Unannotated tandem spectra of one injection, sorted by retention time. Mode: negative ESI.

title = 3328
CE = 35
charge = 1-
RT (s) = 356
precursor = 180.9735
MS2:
44.9977, 1000
92.9933, 432
92.9195, 242
49.0035, 242
136.9829, 177
68.9953, 72
112.9850, 55
90.9037, 49
135.0444, 36
119.0498, 29

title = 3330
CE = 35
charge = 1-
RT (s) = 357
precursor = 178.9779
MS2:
44.9977, 1000
90.9976, 465
134.9873, 275
47.0078, 223
92.9951, 99
94.9929, 39
84.9903, 36
150.1073, 28
167.8807, 27
128.1637, 26
121.1355, 25
162.0388, 25

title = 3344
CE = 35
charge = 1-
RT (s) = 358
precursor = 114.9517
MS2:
114.9510, 1000
97.9308, 537
68.9953, 365
44.9977, 240
47.0020, 215
41.9982, 101
51.9767, 64
51.0420, 61
88.9806, 58
66.9204, 56

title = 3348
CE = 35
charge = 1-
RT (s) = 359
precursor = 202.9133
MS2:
75.0047, 1000
116.9950, 837
44.9978, 818
99.0446, 673
74.0245, 624
142.0643, 605
126.0761, 597
97.0160, 573
151.9487, 561
102.9512, 530
58.9207, 479

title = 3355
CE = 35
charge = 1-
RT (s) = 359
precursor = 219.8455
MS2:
129.8666, 1000
83.0498, 338
219.8447, 322
132.9857, 270
150.9917, 246
197.1593, 234

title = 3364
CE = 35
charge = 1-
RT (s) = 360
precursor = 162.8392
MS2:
118.9919, 1000
44.9977, 494
162.8383, 455
118.9178, 375
134.9131, 312
92.9951, 303
66.9985, 123
119.0498, 122
100.1184, 99
127.8654, 91
64.9164, 87
49.9855, 87
86.1078, 84

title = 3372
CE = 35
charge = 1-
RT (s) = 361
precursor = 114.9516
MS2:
114.9509, 1000
97.9307, 633
68.9953, 461
47.0020, 267
44.9977, 231
41.9981, 142
71.0135, 105
60.9219, 74
43.9575, 59

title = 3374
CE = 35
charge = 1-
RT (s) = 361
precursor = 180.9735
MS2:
44.9977, 1000
92.9933, 457
49.0035, 284
92.9195, 191
136.9829, 167
68.9953, 65
90.9039, 45
112.9850, 40

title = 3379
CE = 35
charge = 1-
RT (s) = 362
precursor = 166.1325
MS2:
124.1212, 1000
166.1316, 85
122.1420, 54
41.0028, 34
59.0357, 25

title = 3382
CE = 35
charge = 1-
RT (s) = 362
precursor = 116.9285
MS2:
99.9252, 1000
116.9279, 581
73.0290, 107
71.0497, 43
59.0133, 20

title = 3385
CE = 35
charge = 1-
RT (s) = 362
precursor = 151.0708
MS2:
88.0665, 1000
106.0770, 624
86.0508, 360
151.0702, 94
44.9978, 47
60.9946, 29
56.9835, 28

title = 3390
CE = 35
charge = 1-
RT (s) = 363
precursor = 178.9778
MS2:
44.9977, 1000
90.9976, 349
47.0078, 212
134.9874, 167
92.9951, 68
84.9901, 62
68.9953, 40
94.9924, 29
57.9174, 25
118.0834, 23
72.0585, 22

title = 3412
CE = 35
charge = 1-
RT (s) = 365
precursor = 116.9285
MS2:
99.9252, 1000
116.9279, 559
73.0290, 116
71.0498, 43

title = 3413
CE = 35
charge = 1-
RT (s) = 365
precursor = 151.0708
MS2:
88.0665, 1000
106.0770, 632
86.0508, 317
151.0701, 70
44.9978, 58
63.0027, 37
42.9986, 34
106.9568, 33
95.8690, 27

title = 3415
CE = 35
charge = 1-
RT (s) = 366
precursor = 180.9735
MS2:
44.9977, 1000
92.9932, 351
49.0035, 255
136.9829, 181
92.9194, 171
68.9953, 50
90.9037, 47
112.9851, 39

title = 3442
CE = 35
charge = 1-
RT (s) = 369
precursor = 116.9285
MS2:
99.9252, 1000
116.9279, 581
73.0290, 104
71.0498, 50
59.0134, 23

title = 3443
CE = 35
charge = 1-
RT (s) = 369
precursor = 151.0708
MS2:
88.0665, 1000
106.0769, 756
86.0508, 449
151.0702, 106
44.9978, 56
63.0028, 44
93.0341, 40
107.0497, 37
97.0362, 36
112.9945, 33
141.1384, 33
118.9548, 32
40.0689, 30

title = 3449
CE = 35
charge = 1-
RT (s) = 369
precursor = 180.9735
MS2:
44.9977, 1000
92.9933, 432
49.0035, 243
92.9195, 231
136.9830, 157
68.9953, 64
112.9850, 56
90.9039, 35
136.8855, 27

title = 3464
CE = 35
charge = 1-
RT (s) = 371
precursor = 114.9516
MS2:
114.9510, 1000
97.9308, 604
68.9953, 368
47.0020, 318
44.9977, 262
41.9981, 91
71.0135, 78
42.0366, 59

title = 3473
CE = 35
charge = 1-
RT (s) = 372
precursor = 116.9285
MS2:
99.9252, 1000
116.9279, 598
73.0290, 93
71.0498, 36

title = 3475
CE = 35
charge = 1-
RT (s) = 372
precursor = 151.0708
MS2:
88.0665, 1000
106.0770, 718
86.0508, 360
151.0699, 90
44.9978, 63
62.9232, 34

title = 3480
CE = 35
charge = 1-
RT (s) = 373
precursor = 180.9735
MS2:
44.9977, 1000
92.9932, 420
49.0035, 285
92.9194, 186
136.9828, 180
68.9953, 79
90.9038, 55
112.9849, 53
136.9092, 20

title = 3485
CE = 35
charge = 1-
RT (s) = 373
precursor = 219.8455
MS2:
129.8667, 1000
198.2164, 261
67.9515, 250
217.0397, 249
80.0624, 231
48.0524, 227
92.8645, 226

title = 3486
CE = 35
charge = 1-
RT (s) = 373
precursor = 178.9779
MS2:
44.9977, 1000
90.9976, 411
47.0078, 269
134.9872, 224
92.9952, 144
68.9954, 82
84.9902, 68
94.9928, 49
122.9585, 37
149.9827, 33
53.0742, 30
49.0188, 28
56.0573, 27

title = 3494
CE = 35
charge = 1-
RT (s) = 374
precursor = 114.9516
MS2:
114.9510, 1000
97.9307, 699
68.9953, 371
44.9977, 313
47.0020, 288
41.9981, 110
66.9985, 75
96.0887, 71
41.0029, 68
60.9692, 62

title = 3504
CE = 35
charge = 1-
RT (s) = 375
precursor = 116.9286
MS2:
99.9252, 1000
116.9279, 579
73.0290, 82
71.0498, 26
59.0134, 20

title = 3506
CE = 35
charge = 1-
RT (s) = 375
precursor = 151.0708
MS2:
88.0664, 1000
106.0769, 736
86.0508, 462
151.0699, 117
44.9978, 47
122.9513, 34

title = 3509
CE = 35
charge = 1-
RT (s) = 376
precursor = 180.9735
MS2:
44.9977, 1000
92.9932, 441
49.0035, 259
92.9194, 222
136.9828, 158
90.9038, 61
68.9953, 58
112.9848, 53
41.0028, 27
59.0135, 26

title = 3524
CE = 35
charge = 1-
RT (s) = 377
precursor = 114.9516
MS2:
114.9509, 1000
97.9308, 734
68.9953, 459
44.9978, 312
47.0020, 218
41.9981, 172
97.9624, 76

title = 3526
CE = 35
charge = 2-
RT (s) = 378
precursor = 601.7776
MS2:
601.7749, 1000
184.0723, 302
592.7699, 235
166.0618, 215
202.0829, 103
491.2247, 82
554.2673, 58
593.2714, 56
241.0937, 45
173.1040, 43
983.4542, 41
131.0822, 40
96.0088, 29
127.0509, 27
443.2362, 24
583.7648, 23
500.2302, 23
512.2453, 20

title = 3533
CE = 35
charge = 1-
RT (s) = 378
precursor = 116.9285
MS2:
99.9252, 1000
116.9279, 552
73.0290, 86
71.0498, 33

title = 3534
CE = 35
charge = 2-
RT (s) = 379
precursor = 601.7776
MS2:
184.0723, 1000
593.2723, 850
166.0618, 704
593.7733, 365
202.0829, 349
491.7267, 245
185.0757, 162
984.4594, 160
131.0823, 142
603.2797, 140
241.0938, 134
173.1040, 134
554.2682, 114
167.0652, 108
492.2275, 106
555.2704, 98
96.0088, 93
500.7322, 87

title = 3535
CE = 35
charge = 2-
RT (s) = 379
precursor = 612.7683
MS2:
612.7651, 1000
184.0722, 212
603.7604, 179
166.0617, 137
576.2490, 104
202.0828, 95
224.0647, 50
604.2617, 35
1005.4352, 31
519.2278, 29
554.2672, 27
178.2984, 23
96.0088, 23
179.0433, 23
462.2073, 22
534.2274, 21
131.0822, 21
173.1039, 17

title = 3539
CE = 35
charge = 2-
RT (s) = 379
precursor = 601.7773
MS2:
603.2790, 1000
184.0722, 694
593.7726, 677
166.0617, 465
202.0828, 242
594.2737, 227
492.2270, 166
185.0757, 157
167.0652, 117
131.0822, 98
173.1040, 95
985.4600, 88
555.2700, 79
178.2963, 79
96.0088, 75
241.0935, 74
603.7803, 71
584.7668, 64

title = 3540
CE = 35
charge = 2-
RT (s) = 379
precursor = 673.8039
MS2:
673.8010, 1000
184.0722, 165
664.7968, 157
665.2977, 75
346.1358, 53
241.0937, 51
983.4545, 44
166.0617, 43
298.1149, 43
554.2672, 42
128.0349, 27
491.2247, 27
167.0458, 26
655.7910, 26
131.0822, 25
173.1040, 25
443.2358, 21
127.0509, 20

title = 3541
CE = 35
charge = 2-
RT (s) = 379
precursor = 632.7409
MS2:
614.7279, 1000
605.7231, 656
184.0722, 601
166.0617, 289
615.2291, 256
623.7332, 248
632.7382, 186
606.2242, 142
614.2307, 125
596.7178, 112
202.0828, 91
605.2253, 76
624.2346, 69
613.2665, 63
554.2673, 62
504.1775, 58
580.1729, 55
1009.3601, 49

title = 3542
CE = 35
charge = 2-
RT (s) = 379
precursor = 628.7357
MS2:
628.7335, 1000
619.2255, 568
619.7274, 471
184.0722, 374
166.0617, 162
202.0827, 92
620.2285, 87
149.6215, 78
131.0822, 70
265.0145, 67
173.1038, 59
149.6116, 58
554.2680, 54
149.6313, 49
597.2313, 46
610.2186, 42
295.0129, 41
610.7200, 39

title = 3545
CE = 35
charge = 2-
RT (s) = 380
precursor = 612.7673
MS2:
184.0722, 1000
604.2619, 877
166.0617, 691
202.0827, 451
604.7626, 361
576.2493, 332
577.2520, 284
224.0646, 232
185.0756, 155
178.2959, 154
131.0822, 142
1006.4389, 123
96.0088, 117
167.0651, 110
519.2273, 107
511.7229, 104
173.1039, 101
179.0434, 97

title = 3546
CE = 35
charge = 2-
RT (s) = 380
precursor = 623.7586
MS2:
623.7568, 1000
178.2975, 317
184.0719, 228
202.0824, 204
166.0614, 148
613.7544, 101
224.0646, 73
576.2499, 60
179.0431, 56
614.7501, 50
321.0806, 43
614.2559, 42
706.2796, 31
524.2132, 29
519.2286, 29
131.0818, 26
1205.0667, 26
609.2664, 23

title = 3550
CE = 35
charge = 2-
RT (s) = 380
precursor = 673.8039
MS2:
665.2980, 1000
184.0722, 836
675.3046, 544
665.7982, 503
346.1357, 260
241.0936, 256
984.4572, 256
166.0617, 254
298.1148, 192
554.2672, 150
656.2913, 148
185.0756, 138
131.0822, 136
128.0349, 136
491.7260, 129
178.2973, 124
173.1038, 120
167.0457, 119

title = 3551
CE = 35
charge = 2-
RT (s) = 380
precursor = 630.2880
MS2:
630.2859, 1000
621.2810, 194
241.0937, 162
127.0509, 80
184.0723, 69
621.7820, 51
259.1042, 49
554.2680, 44
983.4562, 44
113.0353, 43
167.0458, 40
491.2251, 40
173.1040, 28
131.0822, 26
166.0618, 24
223.0832, 24
612.2759, 23
443.2366, 19

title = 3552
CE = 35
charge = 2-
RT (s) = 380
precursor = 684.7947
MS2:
684.7924, 1000
675.7874, 166
184.0719, 152
576.2492, 125
346.1355, 89
676.2880, 73
338.1069, 68
166.0613, 51
1005.4373, 49
178.2923, 45
241.0934, 39
298.1147, 36
519.2278, 34
554.2668, 31
462.2064, 26
577.2525, 25
167.0452, 22
160.0721, 20

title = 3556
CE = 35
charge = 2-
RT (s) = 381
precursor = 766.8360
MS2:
766.8335, 1000
757.8287, 365
758.3301, 343
184.0722, 148
748.8234, 80
704.7920, 67
241.0937, 66
749.3247, 65
554.2678, 62
705.2924, 58
983.4565, 58
695.7861, 52
696.2871, 42
166.0617, 36
689.7860, 36
713.7971, 35
131.0822, 35
443.2364, 33

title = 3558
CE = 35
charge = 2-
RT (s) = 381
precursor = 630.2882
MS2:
241.0932, 1000
621.7817, 971
127.0506, 482
184.0719, 456
622.2821, 373
113.0350, 309
149.6264, 263
167.0454, 259
149.6163, 256
259.1039, 247
984.4583, 222
242.0966, 209
131.0819, 209
612.7698, 202
166.0614, 196
149.6357, 173
149.6066, 171
555.2697, 170

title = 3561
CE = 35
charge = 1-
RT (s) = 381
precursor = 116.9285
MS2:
99.9252, 1000
116.9279, 516
73.0290, 84
71.0497, 24

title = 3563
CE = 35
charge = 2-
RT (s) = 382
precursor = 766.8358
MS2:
758.3299, 1000
758.8307, 597
768.3373, 586
184.0719, 297
749.3237, 261
759.3326, 252
705.2924, 158
696.2864, 146
984.4586, 136
149.6235, 129
241.0932, 129
149.6137, 112
705.7932, 97
554.2670, 91
714.2979, 86
128.0346, 83
149.6330, 81
167.0455, 81

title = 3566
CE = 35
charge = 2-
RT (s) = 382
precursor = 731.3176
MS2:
731.3146, 1000
722.3099, 300
722.8109, 290
184.0722, 161
713.8004, 95
241.0937, 82
704.7922, 78
554.2675, 71
983.4550, 63
705.2924, 60
713.3043, 55
166.0617, 47
695.7869, 46
714.2982, 45
696.2866, 45
984.4577, 36
443.2362, 36
131.0822, 35

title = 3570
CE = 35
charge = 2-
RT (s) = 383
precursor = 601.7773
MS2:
601.7748, 1000
184.0719, 254
592.7697, 216
166.0614, 181
491.2241, 108
202.0824, 90
178.2935, 71
593.2706, 59
554.2670, 53
983.4573, 50
583.7639, 35
131.0819, 33
173.1036, 33
241.0932, 31
491.7261, 23
500.2300, 21
443.2366, 21
127.0509, 19

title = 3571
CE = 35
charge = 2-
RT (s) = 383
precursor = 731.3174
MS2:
722.8126, 1000
732.8197, 680
723.3132, 503
184.0725, 415
714.3025, 256
705.2950, 239
241.0940, 216
723.8144, 202
713.8072, 180
984.4598, 168
696.2888, 143
554.2685, 134
166.0619, 125
714.8027, 120
705.7957, 118
690.2892, 110
128.0351, 107
131.0823, 101

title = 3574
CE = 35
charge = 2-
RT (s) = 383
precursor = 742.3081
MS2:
742.3067, 1000
733.3020, 271
733.8027, 246
576.2501, 121
184.0723, 106
724.7941, 66
1005.4385, 63
724.2964, 51
715.7844, 48
241.0938, 47
554.2683, 44
716.2845, 38
519.2287, 38
435.1241, 35
725.2901, 33
700.7780, 32
396.1153, 30
166.0618, 29

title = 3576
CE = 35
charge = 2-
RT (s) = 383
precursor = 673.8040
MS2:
673.8013, 1000
664.7953, 153
184.0719, 149
149.6236, 133
149.6134, 119
665.2972, 94
149.6333, 92
149.6040, 67
166.0613, 56
983.4555, 52
346.1350, 44
241.0934, 44
178.2984, 44
149.6423, 39
554.2668, 39
149.6599, 32
655.7951, 30
128.0347, 29

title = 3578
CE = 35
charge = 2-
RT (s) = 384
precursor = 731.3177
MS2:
732.8187, 1000
723.3125, 817
733.3199, 305
723.8132, 293
184.0723, 226
705.7944, 188
714.8013, 168
714.3072, 116
241.0937, 107
724.3139, 97
696.7881, 89
985.4611, 84
166.0618, 69
674.8030, 67
690.7883, 67
554.2672, 61
131.0822, 60
699.7952, 56

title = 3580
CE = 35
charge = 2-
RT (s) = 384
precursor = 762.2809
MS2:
753.2734, 1000
753.7741, 912
744.2692, 484
744.7697, 394
735.2640, 186
735.7645, 158
752.7758, 145
184.0723, 93
726.2582, 85
726.7585, 81
469.0585, 80
487.0688, 74
762.2798, 56
743.7731, 54
554.2679, 53
241.0937, 42
166.0618, 37
319.9999, 37

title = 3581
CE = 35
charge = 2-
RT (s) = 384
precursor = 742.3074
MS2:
733.8032, 1000
743.8075, 873
734.3028, 559
184.0724, 253
734.8022, 233
576.2502, 224
725.2927, 171
724.7976, 164
577.2527, 157
1006.4407, 145
716.2850, 144
241.0938, 124
710.2853, 90
701.2795, 88
725.7924, 85
519.2286, 85
707.2796, 81
166.0619, 80

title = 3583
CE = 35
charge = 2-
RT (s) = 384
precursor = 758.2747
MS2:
758.2733, 1000
749.2676, 382
748.7659, 316
749.7690, 217
184.0719, 64
740.2623, 57
735.7772, 56
739.7611, 52
740.7605, 48
554.2678, 42
736.2776, 38
241.0934, 37
173.1037, 28
178.2981, 27
131.0820, 25
450.0341, 25
1037.3752, 22
167.0455, 20

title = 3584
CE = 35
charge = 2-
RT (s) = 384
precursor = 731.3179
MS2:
732.8193, 1000
733.3201, 310
723.8143, 289
178.2967, 170
724.3156, 93
733.8214, 84
184.0716, 62
714.8074, 44
715.3047, 42
706.2945, 40
241.0935, 36
697.2891, 35
985.4667, 30
724.8121, 25
691.2906, 24
185.0754, 23
556.2724, 21
167.0456, 21

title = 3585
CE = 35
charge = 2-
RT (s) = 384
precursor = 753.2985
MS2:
753.2943, 1000
744.2866, 232
744.7869, 204
576.2492, 93
743.2938, 86
743.7933, 74
184.0721, 64
435.1233, 62
735.7742, 48
735.2688, 46
418.0967, 44
554.2669, 41
178.2956, 35
413.1418, 34
1005.4366, 31
614.7511, 31
519.2275, 31
396.1150, 29

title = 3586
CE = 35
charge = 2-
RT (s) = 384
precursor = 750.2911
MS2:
750.2889, 1000
741.2841, 259
731.8166, 252
741.7853, 230
731.3152, 89
184.0719, 88
732.3173, 78
554.2671, 73
178.2975, 53
1021.4047, 49
722.8098, 46
396.1145, 44
241.0932, 39
469.0985, 37
592.2177, 37
722.3107, 36
732.7737, 35
413.1411, 31

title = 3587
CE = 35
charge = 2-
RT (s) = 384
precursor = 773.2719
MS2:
764.2644, 1000
764.7657, 961
755.2592, 652
755.7606, 583
746.2540, 350
746.7549, 333
576.2493, 277
469.0581, 159
487.0687, 156
763.7662, 142
184.0719, 124
519.2280, 109
1005.4374, 90
754.7721, 87
737.7511, 86
319.9994, 81
737.2510, 81
742.3070, 77

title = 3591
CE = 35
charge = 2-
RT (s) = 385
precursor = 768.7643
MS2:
768.7615, 1000
760.2579, 605
759.7562, 580
178.2953, 252
576.2487, 100
745.2551, 81
751.2515, 61
184.0716, 60
750.2873, 59
746.7687, 57
554.2675, 45
744.7531, 39
750.7426, 38
754.2574, 36
241.0938, 36
173.1041, 34
352.0341, 34
1059.3632, 33

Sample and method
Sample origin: Homo sapiens
Acquired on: Thermo Orbitrap Fusion Lumos Tribrid
Preparation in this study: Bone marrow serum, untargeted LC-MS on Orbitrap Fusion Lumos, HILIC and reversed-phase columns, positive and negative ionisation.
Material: bone marrow serum
Time: day 28 after CAR T infusion
Clinical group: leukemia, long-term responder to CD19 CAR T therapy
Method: reversed-phase negative
Treatment: CD19 CAR T cell therapy
Data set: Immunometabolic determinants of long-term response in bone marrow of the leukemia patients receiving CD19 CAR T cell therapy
